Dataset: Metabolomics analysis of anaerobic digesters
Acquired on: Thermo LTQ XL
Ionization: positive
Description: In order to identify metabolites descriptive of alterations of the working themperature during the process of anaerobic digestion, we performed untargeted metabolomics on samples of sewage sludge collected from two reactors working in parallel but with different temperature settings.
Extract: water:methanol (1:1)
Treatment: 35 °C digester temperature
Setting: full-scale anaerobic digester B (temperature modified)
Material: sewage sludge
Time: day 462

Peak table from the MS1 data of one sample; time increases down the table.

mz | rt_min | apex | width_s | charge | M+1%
114.091 | 1.15 | 1.5e4 | 23 | - | -
279.159 | 1.17 | 1.3e4 | 15 | - | -
223.154 | 1.17 | 9.4e3 | 13 | - | -
81.044 | 1.17 | 9.3e3 | 14 | - | -
287.116 | 1.18 | 1.6e4 | 9 | - | -
714.063 | 1.20 | 1.7e4 | 13 | - | -
243.097 | 1.21 | 1.5e4 | 12 | - | -
354.284 | 1.21 | 7.7e3 | 22 | - | -
59.060 | 1.24 | 2.8e5 | 4 | - | -
458.346 | 1.29 | 2.4e4 | 96 | - | -
127.050 | 1.29 | 1.8e4 | 26 | - | -
196.126 | 1.30 | 2.4e4 | 44 | - | -
59.060 | 1.33 | 2.8e5 | 15 | - | -
151.096 | 1.36 | 1.6e5 | 23 | - | -
168.122 | 1.36 | 6.6e4 | 36 | - | -
114.091 | 1.36 | 1.6e4 | 9 | - | -
424.363 | 1.36 | 8.2e3 | 23 | - | -
166.107 | 1.38 | 9.0e3 | 24 | - | -
164.110 | 1.39 | 1.3e5 | 32 | - | -
344.041 | 1.39 | 7.9e3 | 21 | - | -
287.116 | 1.41 | 1.4e4 | 11 | - | -
105.042 | 1.41 | 8.5e3 | 12 | - | -
101.071 | 1.43 | 1.6e4 | 7 | - | -
81.988 | 1.43 | 8.8e3 | 30 | - | -
81.044 | 1.43 | 8.8e3 | 11 | - | -
64.015 | 1.44 | 1.9e5 | 19 | - | -
151.096 | 1.44 | 1.3e5 | 11 | - | -
438.378 | 1.44 | 1.9e4 | 57 | - | -
713.067 | 1.46 | 2.7e5 | 117 | - | -
711.070 | 1.46 | 2.4e5 | 117 | - | -
177.043 | 1.46 | 1.8e5 | 24 | - | -
717.061 | 1.46 | 1.2e5 | 117 | 1 | 7
709.073 | 1.46 | 1.1e5 | 119 | - | -
336.053 | 1.46 | 4.8e4 | 58 | - | -
283.049 | 1.46 | 4.2e4 | 54 | - | -
707.075 | 1.46 | 3.3e4 | 73 | - | -
232.043 | 1.46 | 2.8e4 | 5 | - | -
230.046 | 1.46 | 2.1e4 | 42 | - | -
289.041 | 1.46 | 1.5e4 | 4 | - | -
196.067 | 1.46 | 1.1e4 | 9 | - | -
141.066 | 1.46 | 1.0e4 | 30 | - | -
194.070 | 1.46 | 1.0e4 | 34 | - | -
215.175 | 1.46 | 9.9e3 | 22 | - | -
143.063 | 1.46 | 9.3e3 | 14 | - | -
234.040 | 1.46 | 9.2e3 | 43 | - | -
105.090 | 1.46 | 8.0e3 | 13 | - | -
179.040 | 1.47 | 1.6e5 | 20 | - | -
285.032 | 1.49 | 8.6e3 | 44 | - | -
350.326 | 1.49 | 7.9e3 | 5 | - | -
217.104 | 1.50 | 5.3e4 | 42 | - | -
88.063 | 1.50 | 1.9e4 | 5 | - | -
175.096 | 1.52 | 4.1e4 | 32 | - | -
482.404 | 1.52 | 1.7e4 | 29 | - | -
89.059 | 1.52 | 8.9e3 | 40 | - | -
210.133 | 1.53 | 3.4e4 | 31 | - | -
114.091 | 1.53 | 1.5e4 | 24 | - | -
245.076 | 1.53 | 1.1e4 | 29 | - | -
81.987 | 1.53 | 7.7e3 | 10 | - | -
721.055 | 1.55 | 1.5e4 | 63 | - | -
302.305 | 1.55 | 1.1e4 | 32 | - | -
227.175 | 1.56 | 9.0e3 | 19 | - | -
59.060 | 1.58 | 2.5e5 | 4 | - | -
212.149 | 1.58 | 6.9e4 | 44 | - | -
232.043 | 1.58 | 1.7e4 | 41 | - | -
415.324 | 1.58 | 8.4e3 | 57 | - | -
502.373 | 1.59 | 1.7e4 | 47 | - | -
193.107 | 1.61 | 8.8e3 | 32 | - | -
101.071 | 1.62 | 1.5e4 | 34 | - | -
215.088 | 1.62 | 1.0e4 | 4 | - | -
81.044 | 1.64 | 9.0e3 | 29 | - | -
215.089 | 1.64 | 8.6e3 | 22 | - | -
287.113 | 1.64 | 8.4e3 | 7 | - | -
64.015 | 1.65 | 2.0e5 | 15 | - | -
114.091 | 1.65 | 1.1e4 | 8 | - | -
159.043 | 1.68 | 2.3e4 | 88 | - | -
287.116 | 1.68 | 1.3e4 | 26 | - | -
408.368 | 1.68 | 9.2e3 | 22 | - | -
257.178 | 1.70 | 7.5e3 | 7 | - | -
88.063 | 1.71 | 1.2e4 | 8 | - | -
59.060 | 1.74 | 2.7e5 | 11 | - | -
195.118 | 1.74 | 7.5e3 | 8 | - | -
81.988 | 1.76 | 1.1e4 | 7 | - | -
82.052 | 1.77 | 9.0e3 | 33 | - | -
144.138 | 1.77 | 8.8e3 | 16 | - | -
165.113 | 1.77 | 8.7e3 | 29 | - | -
459.350 | 1.79 | 9.1e3 | 26 | - | -
243.170 | 1.79 | 8.9e3 | 9 | - | -
60.044 | 1.80 | 2.2e5 | 5 | - | -
79.989 | 1.82 | 2.4e5 | 34 | - | -
177.043 | 1.84 | 1.5e5 | 40 | - | -
378.321 | 1.84 | 8.5e3 | 40 | - | -
60.044 | 1.85 | 2.1e5 | 5 | - | -
59.060 | 1.87 | 2.5e5 | 4 | - | -
261.130 | 1.87 | 1.7e4 | 57 | - | -
158.153 | 1.87 | 8.3e3 | 37 | - | -
287.116 | 1.88 | 1.2e4 | 12 | - | -
394.352 | 1.90 | 1.2e4 | 26 | - | -
82.052 | 1.90 | 1.1e4 | 13 | - | -
64.015 | 1.91 | 2.4e5 | 5 | - | -
60.044 | 1.93 | 2.0e5 | 5 | - | -
122.096 | 1.93 | 8.1e3 | 17 | - | -
285.032 | 1.96 | 1.5e4 | 6 | - | -
105.042 | 1.96 | 1.3e4 | 9 | - | -
496.419 | 1.96 | 9.1e3 | 16 | - | -
81.044 | 1.96 | 7.8e3 | 16 | - | -
266.124 | 1.97 | 2.8e4 | 35 | - | -
136.061 | 1.97 | 1.3e4 | 7 | - | -
144.138 | 1.97 | 8.2e3 | 5 | - | -
658.051 | 1.97 | 7.9e3 | 16 | - | -
60.044 | 1.99 | 2.3e5 | 5 | - | -
468.388 | 1.99 | 1.1e4 | 52 | - | -
64.015 | 2.00 | 2.6e5 | 4 | - | -
59.060 | 2.00 | 2.6e5 | 8 | - | -
59.060 | 2.05 | 2.4e5 | 5 | - | -
122.096 | 2.05 | 7.7e3 | 38 | - | -
239.148 | 2.06 | 8.8e4 | 72 | - | -
81.988 | 2.06 | 1.2e4 | 9 | - | -
79.989 | 2.08 | 2.8e5 | 17 | - | -
60.044 | 2.09 | 2.4e5 | 10 | - | -
59.060 | 2.09 | 2.1e5 | 5 | - | -
64.015 | 2.12 | 2.6e5 | 13 | - | -
83.060 | 2.16 | 1.9e4 | 22 | - | -
240.152 | 2.17 | 1.0e4 | 35 | - | -
607.030 | 2.17 | 7.5e3 | 12 | - | -
79.989 | 2.20 | 3.0e5 | 9 | - | -
59.060 | 2.22 | 2.6e5 | 9 | - | -
256.175 | 2.22 | 4.6e4 | 67 | - | -
136.061 | 2.22 | 1.9e4 | 15 | - | -
81.044 | 2.22 | 9.6e3 | 14 | - | -
391.284 | 2.22 | 8.5e3 | 12 | - | -
64.015 | 2.23 | 2.9e5 | 5 | - | -
164.110 | 2.23 | 1.3e5 | 60 | - | -
60.044 | 2.25 | 2.6e5 | 7 | - | -
81.987 | 2.25 | 1.3e4 | 15 | - | -
324.069 | 2.26 | 1.2e4 | 34 | - | -
254.159 | 2.28 | 2.8e4 | 58 | - | -
88.063 | 2.28 | 1.2e4 | 14 | - | -
165.113 | 2.28 | 1.0e4 | 22 | - | -
114.091 | 2.29 | 1.3e4 | 10 | - | -
219.122 | 2.32 | 1.6e4 | 44 | - | -
60.044 | 2.34 | 2.5e5 | 5 | 1 | 2
208.897 | 2.34 | 7.6e3 | 33 | - | -
124.086 | 2.35 | 1.3e4 | 54 | - | -
733.996 | 2.35 | 9.6e3 | 73 | - | -
59.060 | 2.38 | 2.5e5 | 7 | - | -
64.015 | 2.40 | 3.3e5 | 14 | - | -
81.987 | 2.40 | 1.4e4 | 26 | - | -
204.903 | 2.41 | 8.6e3 | 17 | - | -
285.033 | 2.45 | 7.5e3 | 19 | - | -
83.060 | 2.48 | 2.8e4 | 24 | - | -
206.900 | 2.49 | 1.4e4 | 24 | - | -
731.999 | 2.51 | 7.7e3 | 48 | - | -
79.989 | 2.54 | 3.4e5 | 6 | - | -
137.045 | 2.54 | 9.1e4 | 7 | - | -
287.117 | 2.54 | 1.9e4 | 33 | - | -
64.015 | 2.55 | 2.6e5 | 10 | 1 | 1
242.284 | 2.55 | 3.4e4 | 30 | 1 | 22
424.362 | 2.55 | 9.5e3 | 30 | - | -
378.321 | 2.55 | 8.9e3 | 27 | - | -
59.060 | 2.60 | 2.3e5 | 3 | - | -
124.087 | 2.60 | 9.8e3 | 16 | - | -
459.350 | 2.63 | 8.0e3 | 10 | - | -
81.044 | 2.64 | 9.3e3 | 28 | - | -
59.060 | 2.66 | 2.6e5 | 16 | - | -
179.040 | 2.66 | 1.4e5 | 32 | - | -
234.040 | 2.66 | 1.2e4 | 11 | - | -
259.114 | 2.66 | 9.1e3 | 7 | - | -
391.284 | 2.66 | 7.7e3 | 28 | - | -
340.047 | 2.67 | 7.1e4 | 114 | - | -
452.394 | 2.67 | 1.1e4 | 64 | - | -
246.206 | 2.67 | 8.0e3 | 22 | - | -
305.156 | 2.70 | 1.2e4 | 20 | - | -
526.430 | 2.70 | 1.1e4 | 12 | - | -
285.032 | 2.70 | 9.5e3 | 16 | - | -
718.056 | 2.70 | 8.8e3 | 15 | - | -
95.060 | 2.70 | 8.4e3 | 8 | - | -
342.044 | 2.72 | 2.5e4 | 27 | - | -
289.041 | 2.72 | 1.8e4 | 15 | - | -
88.063 | 2.72 | 1.1e4 | 25 | - | -
468.388 | 2.72 | 9.2e3 | 21 | - | -
259.115 | 2.73 | 8.6e3 | 10 | - | -
114.091 | 2.75 | 1.5e4 | 27 | - | -
712.066 | 2.75 | 1.3e4 | 30 | - | -
716.061 | 2.75 | 1.2e4 | 19 | - | -
552.060 | 2.75 | 8.8e3 | 16 | - | -
136.061 | 2.77 | 7.8e4 | 11 | - | -
181.027 | 2.77 | 9.4e3 | 20 | - | -
301.204 | 2.77 | 9.1e3 | 51 | - | -
318.300 | 2.78 | 1.1e4 | 16 | - | -
227.175 | 2.80 | 2.1e4 | 21 | - | -
196.067 | 2.83 | 9.8e3 | 5 | - | -
141.066 | 2.83 | 7.8e3 | 14 | - | -
252.102 | 2.83 | 7.7e3 | 11 | - | -
69.044 | 2.84 | 2.2e4 | 6 | - | -
283.175 | 2.84 | 1.8e4 | 85 | - | -
83.060 | 2.87 | 3.6e4 | 28 | - | -
64.015 | 2.92 | 2.0e5 | 17 | - | -
181.027 | 2.92 | 1.2e4 | 6 | - | -
88.075 | 2.95 | 1.8e5 | 17 | - | -
136.061 | 2.98 | 2.7e5 | 8 | - | -
